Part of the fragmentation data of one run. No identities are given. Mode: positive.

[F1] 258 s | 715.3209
mz | Relative intensity
85.0307 | 0.190
97.0305 | 0.118
109.0302 | 0.069
126.0580 | 0.160
127.0421 | 0.425
128.0461 | 0.034
133.1046 | 0.101
138.0584 | 0.040
145.0530 | 0.733
146.0560 | 0.058
147.1206 | 0.345
148.1241 | 0.053
163.0645 | 0.185
165.1314 | 0.185
175.1158 | 0.112
193.1269 | 1.000
194.1305 | 0.155
204.0914 | 0.422
211.1382 | 0.795
212.1406 | 0.109
229.1501 | 0.217
283.1611 | 0.057
337.1729 | 0.128
355.1834 | 0.383
356.1883 | 0.077
357.2460 | 0.055
373.1959 | 0.300
374.1989 | 0.048

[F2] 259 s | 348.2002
mz | Relative intensity
105.0730 | 0.040
107.0872 | 0.036
110.0738 | 0.169
123.0838 | 0.068
125.0997 | 0.030
127.1144 | 0.064
136.0539 | 0.058
149.1006 | 0.081
155.1107 | 0.045
165.1326 | 0.044
175.1528 | 0.030
189.1322 | 0.053
193.1636 | 0.073
207.1411 | 0.031
211.1746 | 0.056
217.1638 | 0.038
275.2065 | 0.049
284.1823 | 0.036
293.2201 | 0.034
302.1935 | 1.000
303.1965 | 0.180
348.2007 | 0.150

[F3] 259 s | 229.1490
mz | Relative intensity
81.0697 | 0.041
91.0572 | 0.092
95.0515 | 0.152
95.0885 | 0.095
105.0363 | 0.951
105.0712 | 0.063
106.0396 | 0.104
131.0882 | 0.043
133.1055 | 0.044
147.1214 | 0.085
149.0633 | 1.000
150.0670 | 0.102
151.1176 | 0.052
157.1035 | 0.046
193.1288 | 0.049
215.0254 | 0.054

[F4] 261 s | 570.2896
mz | Relative intensity
85.0302 | 0.203
97.0310 | 0.169
99.0471 | 0.052
109.0318 | 0.067
127.0420 | 0.454
133.1044 | 0.182
137.0634 | 0.051
145.0532 | 0.606
147.1203 | 0.409
148.1240 | 0.059
163.0640 | 0.088
165.1312 | 0.261
175.1157 | 0.151
193.1269 | 1.000
194.1304 | 0.154
211.1380 | 0.483
212.1414 | 0.073
229.1509 | 0.096
283.1628 | 0.053
296.1081 | 0.067
337.1736 | 0.066
355.1827 | 0.240
365.1185 | 0.055
373.1949 | 0.167
374.1989 | 0.061
471.1685 | 0.099
489.1742 | 0.084
567.3265 | 0.062

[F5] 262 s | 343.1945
mz | Relative intensity
74.0260 | 0.084
81.0739 | 0.117
87.0575 | 0.157
91.0569 | 0.106
93.0715 | 0.083
95.0507 | 0.085
95.0879 | 0.091
105.0363 | 1.000
105.0726 | 0.121
107.0885 | 0.173
109.0678 | 0.089
116.0365 | 0.123
123.0845 | 0.163
125.1000 | 0.114
127.1151 | 0.097
131.0883 | 0.192
133.0647 | 0.458
133.1047 | 0.211
137.0637 | 0.079
147.1208 | 0.443
149.0619 | 0.095
149.1000 | 0.199
163.0796 | 0.921
164.0836 | 0.105
165.1319 | 0.139
175.1154 | 0.088
193.1268 | 0.195
262.1487 | 0.113

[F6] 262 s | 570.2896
mz | Relative intensity
85.0310 | 0.230
97.0304 | 0.193
109.0310 | 0.108
127.0419 | 0.345
133.1031 | 0.184
141.0600 | 0.054
145.0530 | 0.661
146.0569 | 0.061
147.1204 | 0.516
148.1236 | 0.087
151.1158 | 0.051
163.0647 | 0.105
165.1309 | 0.241
175.1158 | 0.153
177.1172 | 0.055
193.1271 | 1.000
194.1298 | 0.145
211.1374 | 0.463
212.1411 | 0.092
229.1491 | 0.135
296.1106 | 0.140
355.1836 | 0.293
356.1889 | 0.062
365.1448 | 0.086
373.1958 | 0.157
471.1644 | 0.068
489.1747 | 0.104
567.3210 | 0.055

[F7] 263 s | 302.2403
mz | Relative intensity
85.0307 | 1.000
86.0348 | 0.051
93.0726 | 0.059
95.0884 | 0.058
105.0371 | 0.097
105.0725 | 0.053
117.0736 | 0.054
119.0873 | 0.058
123.1205 | 0.049
125.0646 | 0.047
129.0769 | 0.066
144.1070 | 0.185
145.1047 | 0.047
147.1222 | 0.052
159.1412 | 0.055
163.1131 | 0.047
181.1242 | 0.059
187.1553 | 0.041
243.1663 | 0.325
302.2386 | 0.319

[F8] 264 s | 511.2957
mz | Relative intensity
85.0305 | 0.256
105.0719 | 0.045
119.0877 | 0.052
121.1031 | 0.039
122.0303 | 0.034
130.0894 | 0.206
131.0900 | 0.074
133.1040 | 0.054
135.1199 | 0.041
144.1055 | 0.255
145.1055 | 0.062
147.1216 | 0.042
148.1019 | 0.037
157.0535 | 0.039
159.1205 | 0.057
161.1370 | 0.033
183.0683 | 0.047
187.1511 | 0.068
201.1702 | 0.066
242.1448 | 0.060
243.1521 | 0.059
274.1166 | 0.071
331.1966 | 0.153
332.2022 | 0.034
376.2591 | 0.041
424.2658 | 0.040
509.3193 | 0.035
511.2962 | 1.000

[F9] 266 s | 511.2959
mz | Relative intensity
85.0300 | 0.269
91.0564 | 0.063
117.0713 | 0.065
119.0886 | 0.066
122.0309 | 0.078
130.0894 | 0.340
131.0895 | 0.148
133.1041 | 0.090
144.1050 | 0.281
145.1044 | 0.161
147.1185 | 0.120
151.1184 | 0.069
157.1061 | 0.071
159.1205 | 0.106
161.1369 | 0.082
183.0679 | 0.064
187.1529 | 0.117
204.1273 | 0.104
274.1172 | 0.088
279.2196 | 0.069
297.2270 | 0.187
298.1840 | 0.078
308.1774 | 0.095
331.1980 | 0.205
508.3155 | 0.277
509.2887 | 0.096
509.3183 | 0.126
511.2962 | 1.000

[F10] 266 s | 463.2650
mz | Relative intensity
105.0366 | 0.050
110.0737 | 1.000
111.0774 | 0.061
119.0875 | 0.042
125.0625 | 0.047
125.1012 | 0.041
133.1038 | 0.078
147.1220 | 0.048
153.0943 | 0.043
156.0804 | 0.120
159.1214 | 0.042
173.0993 | 0.045
173.1337 | 0.042
193.1238 | 0.042
222.1555 | 0.059
224.1342 | 0.068
235.1216 | 0.055
245.1470 | 0.040
253.1995 | 0.048
261.1149 | 0.046
302.1956 | 0.199
304.2065 | 0.042
320.2029 | 0.089
330.1879 | 0.061
348.2005 | 0.271
359.2199 | 0.131
360.2185 | 0.048
445.2578 | 0.046

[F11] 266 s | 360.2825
mz | Relative intensity
85.0308 | 0.155
93.0735 | 0.047
105.0360 | 0.849
106.0388 | 0.051
119.0878 | 0.039
123.0818 | 0.044
125.0978 | 0.047
130.0533 | 0.041
131.0898 | 0.039
133.1040 | 0.047
135.0835 | 0.044
147.1189 | 0.067
149.0624 | 0.055
151.1275 | 0.055
163.0794 | 1.000
163.1154 | 0.045
163.1510 | 0.038
164.0819 | 0.132
165.0922 | 0.044
175.1134 | 0.039
179.0038 | 0.039
237.1654 | 0.075
255.1188 | 0.112
283.1956 | 0.056
294.1780 | 0.082
295.1809 | 0.040
313.2101 | 0.063
360.2816 | 0.165

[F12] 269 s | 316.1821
mz | Relative intensity
81.0713 | 0.036
88.0417 | 0.031
95.0517 | 0.030
95.0877 | 0.044
105.0354 | 0.381
105.0725 | 0.050
106.0514 | 0.176
109.0657 | 0.037
133.1029 | 0.149
137.0619 | 0.056
147.1201 | 0.180
149.0629 | 1.000
150.0663 | 0.141
151.0774 | 0.032
165.1309 | 0.069
175.1160 | 0.032
193.1264 | 0.078
196.1004 | 0.035
252.1656 | 0.032

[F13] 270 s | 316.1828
mz | Relative intensity
81.0719 | 0.038
88.0415 | 0.041
91.0566 | 0.039
95.0521 | 0.035
95.0878 | 0.038
105.0363 | 0.389
105.0724 | 0.058
106.0515 | 0.177
109.0672 | 0.035
119.0884 | 0.043
123.0832 | 0.035
133.1038 | 0.125
137.0632 | 0.043
147.1200 | 0.158
149.0630 | 1.000
150.0666 | 0.104
151.0782 | 0.030
165.1330 | 0.039
175.1174 | 0.034
193.1266 | 0.085
196.1010 | 0.039

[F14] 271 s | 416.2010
mz | Relative intensity
89.0618 | 0.050
99.0464 | 0.065
105.0364 | 0.134
145.0522 | 0.060
147.1204 | 0.031
149.0630 | 1.000
150.0664 | 0.113
193.0899 | 0.056
233.1080 | 0.057
414.3446 | 0.159

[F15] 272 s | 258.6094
mz | Relative intensity
95.0509 | 0.042
105.0360 | 1.000
106.0396 | 0.093
160.9953 | 0.044
163.0791 | 0.388
164.0831 | 0.062
179.0060 | 0.108
197.0170 | 0.183
215.0276 | 0.272

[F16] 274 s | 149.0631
mz | Relative intensity
77.0401 | 0.193
95.0516 | 0.306
105.0371 | 1.000
106.0396 | 0.119
149.0620 | 0.127

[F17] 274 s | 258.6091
mz | Relative intensity
95.0511 | 0.042
105.0359 | 1.000
106.0393 | 0.084
160.9946 | 0.041
163.0790 | 0.370
164.0821 | 0.058
179.0059 | 0.084
197.0161 | 0.150
215.0279 | 0.205

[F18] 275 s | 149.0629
mz | Relative intensity
77.0407 | 0.308
95.0512 | 0.334
105.0378 | 1.000
106.0400 | 0.125
149.0634 | 0.198

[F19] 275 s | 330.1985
mz | Relative intensity
105.0357 | 0.250
120.0678 | 0.045
133.1042 | 0.047
147.1210 | 0.043
149.0627 | 1.000
150.0665 | 0.066
209.0647 | 0.234

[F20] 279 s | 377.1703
mz | Relative intensity
85.0304 | 0.286
105.0359 | 0.641
105.0719 | 0.063
117.0937 | 0.057
119.0876 | 0.073
130.0886 | 0.069
133.1042 | 0.076
144.1050 | 0.189
145.0731 | 0.102
160.9944 | 0.095
162.1148 | 0.072
163.0789 | 0.931
164.0829 | 0.111
179.0061 | 0.251
191.0629 | 0.074
197.0165 | 0.434
197.0873 | 0.278
206.0943 | 0.118
209.0724 | 0.115
215.0275 | 0.718
216.0299 | 0.064
233.0373 | 0.056
239.1347 | 0.133
258.1072 | 1.000
277.0811 | 0.089
295.0928 | 0.506
296.0948 | 0.065
313.1032 | 0.346

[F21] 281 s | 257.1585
mz | Relative intensity
67.0565 | 0.048
79.0568 | 0.139
81.0719 | 0.079
84.0816 | 0.046
85.0302 | 0.807
91.0558 | 0.162
93.0721 | 0.093
95.0514 | 0.086
95.0876 | 0.089
102.0928 | 0.051
103.0416 | 0.090
105.0356 | 1.000
105.0716 | 0.314
106.0385 | 0.134
107.0511 | 0.109
107.0878 | 0.050
119.0880 | 0.201
121.0677 | 0.048
129.0803 | 0.088
133.0672 | 0.079
133.1042 | 0.124
144.1046 | 0.395
145.1067 | 0.049
147.0833 | 0.070
162.1155 | 0.659
163.0788 | 0.427
164.0822 | 0.063
165.0922 | 0.071

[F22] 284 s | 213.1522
mz | Relative intensity
77.0405 | 0.102
79.0567 | 0.060
81.0724 | 0.059
93.0722 | 0.036
95.0509 | 0.116
105.0359 | 1.000
106.0386 | 0.119
107.0857 | 0.032
149.0621 | 0.439
150.0656 | 0.051

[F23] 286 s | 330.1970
mz | Relative intensity
74.0624 | 0.099
81.0723 | 0.032
91.0566 | 0.035
93.0722 | 0.041
95.0869 | 0.038
102.0565 | 0.139
105.0351 | 0.293
105.0709 | 0.058
107.0872 | 0.030
120.0674 | 0.206
133.1034 | 0.100
137.0621 | 0.036
147.1198 | 0.159
149.0624 | 1.000
150.0654 | 0.079
151.0788 | 0.030
165.1292 | 0.065
175.1146 | 0.036
193.1242 | 0.068
248.1685 | 0.050

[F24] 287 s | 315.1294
mz | Relative intensity
85.0301 | 0.202
105.0353 | 0.304
144.1045 | 0.038
149.0624 | 1.000
150.0651 | 0.074

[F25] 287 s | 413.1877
mz | Relative intensity
105.0354 | 0.185
113.0616 | 0.064
117.0716 | 0.048
131.0857 | 0.030
133.1042 | 0.037
142.0799 | 0.032
145.1046 | 0.030
147.1190 | 0.046
149.0622 | 1.000
150.0653 | 0.101
157.1063 | 0.038
159.0680 | 0.041
175.1143 | 0.076
193.0898 | 0.030
222.1546 | 0.049
235.1374 | 0.100
247.1199 | 0.037
291.1763 | 0.031

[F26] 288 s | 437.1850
mz | Relative intensity
107.0871 | 0.031
109.1026 | 0.033
125.0987 | 0.065
126.1014 | 0.035
131.0875 | 0.032
133.1035 | 0.058
171.1044 | 0.033
172.1066 | 0.033
175.1151 | 0.187
189.1170 | 0.063
190.1204 | 0.064
227.1317 | 0.075
228.1332 | 0.066
235.1378 | 0.228
236.1399 | 0.060
245.1427 | 0.098
246.1458 | 0.095
317.1396 | 0.071
365.2881 | 0.039
377.1640 | 0.193
435.1700 | 1.000
435.2431 | 0.080
435.2777 | 0.081
437.1800 | 0.104

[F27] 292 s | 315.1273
mz | Relative intensity
105.0353 | 0.370
149.0620 | 1.000
150.0650 | 0.083
209.0629 | 0.114
253.0910 | 0.037

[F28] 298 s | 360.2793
mz | Relative intensity
83.0864 | 0.034
85.0299 | 1.000
86.0320 | 0.046
95.0875 | 0.034
97.1018 | 0.033
103.0395 | 0.052
105.0352 | 0.377
109.1018 | 0.040
121.1015 | 0.034
144.1032 | 0.171
145.0523 | 0.157
163.0775 | 0.448
163.1515 | 0.055
164.0797 | 0.036
181.1611 | 0.046
283.1965 | 0.056
360.2795 | 0.635

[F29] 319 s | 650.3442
mz | Relative intensity
70.0657 | 0.049
133.0614 | 0.043
169.1018 | 0.043
213.0885 | 0.128
213.1240 | 0.032
227.1437 | 0.075
230.1148 | 1.000
231.1178 | 0.092
262.1461 | 0.044
308.1519 | 0.034
337.1061 | 0.467
338.1097 | 0.093
393.2403 | 0.031

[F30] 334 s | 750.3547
mz | Relative intensity
95.0487 | 0.124
129.0686 | 0.096
131.0850 | 0.079
145.1001 | 0.071
155.0871 | 0.079
169.1001 | 0.099
173.0942 | 0.078
183.1154 | 0.065
195.1176 | 0.412
209.1324 | 0.064
211.1475 | 0.189
235.1481 | 0.148
253.1582 | 1.000
254.1620 | 0.194
271.1685 | 0.152
313.1799 | 0.907
314.1847 | 0.203
331.1902 | 0.114
373.2024 | 0.316
374.2044 | 0.068
433.2239 | 0.122
493.2451 | 0.152
515.2230 | 0.095
553.2689 | 0.121
575.2512 | 0.162
613.2881 | 0.073
635.2683 | 0.265
695.2904 | 0.560

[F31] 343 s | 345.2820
mz | Relative intensity
85.0284 | 1.000
86.0318 | 0.049
105.0335 | 0.058
144.1015 | 0.149
163.0750 | 0.046
183.1742 | 0.058
285.2059 | 0.135
345.2827 | 0.085

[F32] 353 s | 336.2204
mz | Relative intensity
81.0693 | 0.274
91.0555 | 0.187
95.0846 | 0.356
105.0340 | 0.430
107.0470 | 0.214
107.0837 | 0.243
108.0805 | 0.160
109.0990 | 0.245
117.0682 | 0.482
121.0646 | 0.235
131.0872 | 0.202
135.0802 | 0.293
135.1166 | 0.276
149.0617 | 0.428
150.0604 | 0.383
151.0735 | 0.183
163.0747 | 1.000
177.0891 | 0.164
177.1242 | 0.200
194.1562 | 0.160
215.0228 | 0.401
247.0805 | 0.337
259.0826 | 0.160
276.2328 | 0.322
294.2413 | 0.896
295.2442 | 0.202
318.2427 | 0.162
336.2185 | 0.724

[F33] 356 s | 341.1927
mz | Relative intensity
81.0718 | 0.050
91.0524 | 0.050
95.0839 | 0.034
105.0329 | 1.000
105.0685 | 0.042
106.0318 | 0.048
109.1014 | 0.049
119.0854 | 0.104
121.1006 | 0.055
123.0432 | 0.038
129.0671 | 0.044
131.0862 | 0.036
133.0991 | 0.042
137.0603 | 0.039
143.0828 | 0.056
145.0977 | 0.040
149.0578 | 0.056
154.9292 | 0.042
155.0871 | 0.042
157.1003 | 0.044
161.0592 | 0.051
163.0745 | 0.983
164.0772 | 0.116
171.0785 | 0.034
175.1110 | 0.034
285.1277 | 0.055
341.1899 | 0.196

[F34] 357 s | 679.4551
mz | Relative intensity
149.0615 | 0.012
163.0721 | 0.010
335.2168 | 0.033
337.1033 | 0.139
338.1063 | 0.044
363.1197 | 0.031
365.1338 | 0.331
365.2274 | 0.021
366.1373 | 0.073
367.1533 | 0.011
367.2061 | 0.057
368.2126 | 0.013
501.3540 | 0.012
676.3726 | 0.013
677.3949 | 0.017
679.4567 | 1.000

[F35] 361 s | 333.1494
mz | Relative intensity
105.0325 | 0.269
149.0583 | 1.000
150.0617 | 0.104

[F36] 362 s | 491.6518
mz | Relative intensity
105.0326 | 0.397
106.0359 | 0.032
149.0584 | 0.617
150.0619 | 0.069
178.9998 | 0.040
197.0103 | 0.065
215.0204 | 0.108
267.0518 | 0.062
285.0617 | 0.087
334.0938 | 1.000
335.0961 | 0.125
345.0618 | 0.037
371.0770 | 0.125
389.0870 | 0.094
475.1026 | 0.285
476.1056 | 0.089

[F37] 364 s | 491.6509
mz | Relative intensity
105.0324 | 0.429
106.0356 | 0.036
149.0581 | 0.646
150.0614 | 0.067
178.9993 | 0.041
197.0099 | 0.073
215.0205 | 0.116
267.0515 | 0.066
285.0613 | 0.096
334.0934 | 1.000
335.0964 | 0.123
345.0611 | 0.037
371.0769 | 0.134
389.0863 | 0.092
475.1021 | 0.297
476.1053 | 0.081

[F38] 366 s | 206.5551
mz | Relative intensity
56.9644 | 0.085
77.0373 | 0.204
95.0487 | 0.192
105.0327 | 1.000
106.0345 | 0.132
116.9994 | 0.140
150.9823 | 0.118
160.9920 | 0.119
179.0007 | 0.443
197.0092 | 0.740

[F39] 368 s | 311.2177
mz | Relative intensity
105.0322 | 0.450
149.0579 | 1.000
293.2068 | 0.177
294.2116 | 0.042

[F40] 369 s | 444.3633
mz | Relative intensity
83.0844 | 0.025
85.0274 | 0.616
93.0679 | 0.023
95.0838 | 0.022
97.0995 | 0.035
105.0333 | 0.032
107.0839 | 0.024
121.1007 | 0.059
133.1000 | 0.022
135.1155 | 0.046
139.1103 | 0.030
144.0996 | 0.115
149.0570 | 0.086
149.1309 | 0.047
163.1113 | 0.035
181.1194 | 0.022
215.0212 | 0.036
233.0735 | 0.075
247.2353 | 0.050
255.1517 | 0.032
265.2450 | 0.035
269.1714 | 0.026
283.1878 | 0.029
297.2003 | 0.025
367.2816 | 0.180
368.2825 | 0.041
441.3290 | 0.024
444.3628 | 1.000

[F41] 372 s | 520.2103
mz | Relative intensity
105.0321 | 0.100
149.0576 | 1.000
150.0611 | 0.105
184.0702 | 0.048
193.0832 | 0.075
337.1245 | 0.046

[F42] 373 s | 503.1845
mz | Relative intensity
105.0318 | 0.118
149.0576 | 1.000
150.0610 | 0.115
193.0838 | 0.049

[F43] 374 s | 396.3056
mz | Relative intensity
81.0685 | 0.070
85.0274 | 1.000
86.0295 | 0.040
93.0688 | 0.056
95.0848 | 0.096
105.0330 | 0.040
105.0694 | 0.050
107.0847 | 0.053
109.0989 | 0.052
123.1151 | 0.054
133.0979 | 0.058
144.0995 | 0.250
145.1026 | 0.040
147.1147 | 0.071
149.0565 | 0.086
151.1091 | 0.045
157.0455 | 0.046
161.1305 | 0.079
163.0759 | 0.038
197.0072 | 0.047
217.1916 | 0.112
235.2007 | 0.044
277.1019 | 0.102
337.2386 | 0.038
355.2115 | 0.065
373.2204 | 0.095
394.2917 | 0.079
396.3052 | 0.955

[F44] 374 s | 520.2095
mz | Relative intensity
105.0316 | 0.108
149.0575 | 1.000
150.0605 | 0.118
163.0734 | 0.057
184.0711 | 0.170
193.0835 | 0.073

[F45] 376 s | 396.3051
mz | Relative intensity
81.0686 | 0.095
83.0843 | 0.112
85.0278 | 1.000
91.0424 | 0.064
95.0853 | 0.124
105.0357 | 0.078
109.0992 | 0.086
123.1110 | 0.096
125.0940 | 0.084
144.0999 | 0.271
145.1016 | 0.094
147.1147 | 0.081
149.0592 | 0.144
150.0651 | 0.057
191.1750 | 0.059
206.1512 | 0.194
207.1496 | 0.060
217.1913 | 0.085
229.0749 | 0.056
349.1628 | 0.065
367.1732 | 0.086
379.3108 | 0.074
396.3040 | 0.994

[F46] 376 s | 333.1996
mz | Relative intensity
105.0318 | 0.279
149.0576 | 1.000
150.0605 | 0.115

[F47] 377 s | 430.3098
mz | Relative intensity
81.0696 | 0.038
84.0427 | 0.225
93.0681 | 0.047
95.0834 | 0.053
102.0535 | 0.250
105.0323 | 0.032
107.0842 | 0.039
109.0994 | 0.047
121.0998 | 0.068
123.1130 | 0.041
130.0476 | 0.886
131.0511 | 0.042
135.1145 | 0.086
148.0578 | 1.000
149.0591 | 0.045
149.1289 | 0.051
247.2380 | 0.036
265.2483 | 0.044

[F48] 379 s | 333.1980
mz | Relative intensity
105.0318 | 0.312
149.0572 | 1.000
150.0608 | 0.105
215.0200 | 0.030

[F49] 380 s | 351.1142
mz | Relative intensity
77.0378 | 0.052
81.0335 | 0.175
81.0670 | 0.052
91.0521 | 0.064
93.0673 | 0.112
95.0479 | 0.064
95.0842 | 0.125
105.0319 | 0.088
105.0667 | 0.098
107.0841 | 0.056
109.0636 | 0.069
109.1000 | 0.094
117.0682 | 0.063
119.0837 | 0.056
121.0998 | 0.081
133.0984 | 0.065
147.1161 | 0.063
149.0502 | 0.052
151.1090 | 0.175
161.1303 | 0.106
165.1223 | 0.104
167.0594 | 0.051
215.0207 | 0.075
249.2169 | 0.051
277.2083 | 0.069
349.1618 | 0.087
349.1886 | 0.108
351.1133 | 1.000

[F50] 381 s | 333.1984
mz | Relative intensity
105.0320 | 0.262
149.0572 | 1.000
150.0607 | 0.106

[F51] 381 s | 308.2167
mz | Relative intensity
79.0538 | 0.062
81.0696 | 0.047
93.0694 | 0.125
95.0828 | 0.051
97.1000 | 0.053
99.0780 | 0.062
105.0313 | 0.077
107.0852 | 0.067
109.0638 | 0.040
111.0391 | 0.037
122.0585 | 0.045
135.0781 | 0.053
137.0935 | 0.037
151.1117 | 0.046
162.1258 | 0.041
164.1039 | 0.439
177.1256 | 0.061
178.1221 | 0.037
179.0007 | 0.039
192.1348 | 0.457
193.1234 | 0.078
221.1490 | 0.040
262.2156 | 0.047
275.1978 | 0.066
290.2114 | 0.048
293.2063 | 1.000
294.2067 | 0.053
306.1989 | 0.039

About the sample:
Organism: Homo sapiens
Instrument: maXis
Preparation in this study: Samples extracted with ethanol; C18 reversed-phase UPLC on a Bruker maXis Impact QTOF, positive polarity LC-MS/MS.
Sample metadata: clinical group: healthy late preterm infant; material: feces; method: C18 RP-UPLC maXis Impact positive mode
